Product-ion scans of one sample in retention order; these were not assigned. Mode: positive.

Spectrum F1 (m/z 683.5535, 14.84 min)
93.0673 5
125.0183 8
267.1151 5
322.2570 5
323.1485 4
401.2008 6
401.2650 100
402.2726 21
495.2699 5
621.4793 10
681.5023 62
683.5518 67

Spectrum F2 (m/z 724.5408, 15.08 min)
156.9709 6
179.0623 5
181.0850 6
237.1045 7
253.1091 9
361.2768 8
363.1736 6
411.1345 5
445.2092 5
445.2910 40
446.2851 7
551.3212 15
598.4910 6
607.3889 7
624.4085 6
662.4315 5
664.5198 5
685.3312 6
685.4329 100
686.4345 45
721.4169 7
721.5246 6
722.5561 7

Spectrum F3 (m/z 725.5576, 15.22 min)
289.0035 4
363.2914 7
495.2733 6
605.3680 6
665.5388 5
685.3504 4
685.4346 100
686.4376 62
687.4500 5
723.5419 5

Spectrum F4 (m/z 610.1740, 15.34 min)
123.0390 5
149.0444 13
167.0567 14
169.0551 5
221.0871 9
222.0894 5
225.0413 7
226.0464 5
239.0442 5
239.0935 59
240.0919 11
241.0906 8
266.9948 9
268.9705 5
281.0486 11
285.0091 33
286.0061 9
287.0140 10
299.0620 37
300.0571 5
301.0508 6
301.2202 4
304.0181 4
344.9801 7
355.0686 100
356.0342 5
356.0712 40
357.0692 14
373.0697 6
400.9793 5
415.0316 10
416.0412 6
418.9966 11
419.9927 5
607.4983 7
608.5235 5

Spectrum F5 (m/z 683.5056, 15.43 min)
192.1463 11
207.0925 12
223.0994 11
237.1089 20
251.1289 11
253.1333 15
292.2201 12
321.2330 15
401.2660 58
402.2637 23
403.2303 10
403.2753 35
549.1366 11
551.3346 12
623.5006 19
624.5079 17
683.5146 100

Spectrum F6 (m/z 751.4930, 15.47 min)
401.2647 46
402.2699 10
403.2733 14
683.5235 100
684.5219 43
685.5320 6
711.3639 5

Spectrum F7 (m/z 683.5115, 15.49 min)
401.2647 100
402.2669 22
403.2807 14
683.5190 72

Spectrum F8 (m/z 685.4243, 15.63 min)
148.9937 23
377.1886 26
401.2672 68
609.3987 33
623.4758 25
683.5249 100

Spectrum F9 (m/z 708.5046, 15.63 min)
134.9783 7
439.2040 23
440.2129 5
441.2117 7
495.1869 7
495.2690 92
496.2637 29
551.1464 4
551.3287 100
552.3304 27
553.3446 9
575.4926 7
607.3871 79
608.3932 27
609.3557 5
609.3919 9
663.4521 61
664.4061 5
664.4604 34
665.4606 6

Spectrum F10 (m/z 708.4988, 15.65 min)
439.2007 21
440.2171 5
495.2643 89
496.2669 27
551.3285 100
552.3284 27
553.3301 11
607.3922 80
608.3957 33
609.4038 8
663.4561 41
664.4620 21
665.4510 6

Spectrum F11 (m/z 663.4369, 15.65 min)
199.0620 5
279.1841 5
384.1497 5
439.2005 39
440.2073 15
495.2639 100
496.2711 33
497.2792 8
551.2693 8
551.3256 64
552.3312 30
553.3484 5
607.3914 30
608.3827 15
608.4286 7
660.5576 7
661.5552 5
663.4371 8

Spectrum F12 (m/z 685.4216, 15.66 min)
685.2462 1
685.4351 100

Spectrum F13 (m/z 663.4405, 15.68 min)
383.1370 9
439.2020 35
440.2072 10
495.2653 100
496.2684 27
497.2670 7
551.3277 47
552.3265 17
553.3401 7
607.3880 26
608.3901 6
663.4437 7

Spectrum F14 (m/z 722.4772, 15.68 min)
439.2002 9
495.2647 31
496.2659 7
551.3242 26
552.3257 12
607.3911 30
608.3903 8
663.4623 6
664.4550 12
685.4334 100
686.4383 5

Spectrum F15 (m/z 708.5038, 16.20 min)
181.0773 5
251.1224 5
439.2030 18
440.2074 7
495.2658 100
496.2718 33
497.2691 7
551.3279 93
552.2518 5
552.3287 36
553.3345 7
607.3898 72
608.3932 38
609.4056 9
663.4526 27
664.4566 13
665.4484 7
705.4312 4

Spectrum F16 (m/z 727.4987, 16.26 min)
377.2668 25
378.2675 4
659.5192 25
660.5215 9
685.4355 100
686.4351 45
687.4424 13

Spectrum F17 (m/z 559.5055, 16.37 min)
178.0560 99
181.0813 100
304.9875 94

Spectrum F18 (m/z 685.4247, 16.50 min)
121.0629 38
123.0417 61
139.0391 37
313.2108 35
381.1767 36
401.2645 100
683.6255 39

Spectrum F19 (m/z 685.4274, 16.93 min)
123.0425 2
181.0819 2
209.0857 2
213.1097 1
221.1343 1
685.4352 100

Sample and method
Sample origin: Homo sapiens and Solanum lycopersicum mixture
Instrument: maXis
Sample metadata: material: mixture of human serum (NIST SRM 1950), human fecal extracts and tomato seedling extract; extract: 70/30 methanol/water, SPE Oasis HLB; serum percent: 0
Data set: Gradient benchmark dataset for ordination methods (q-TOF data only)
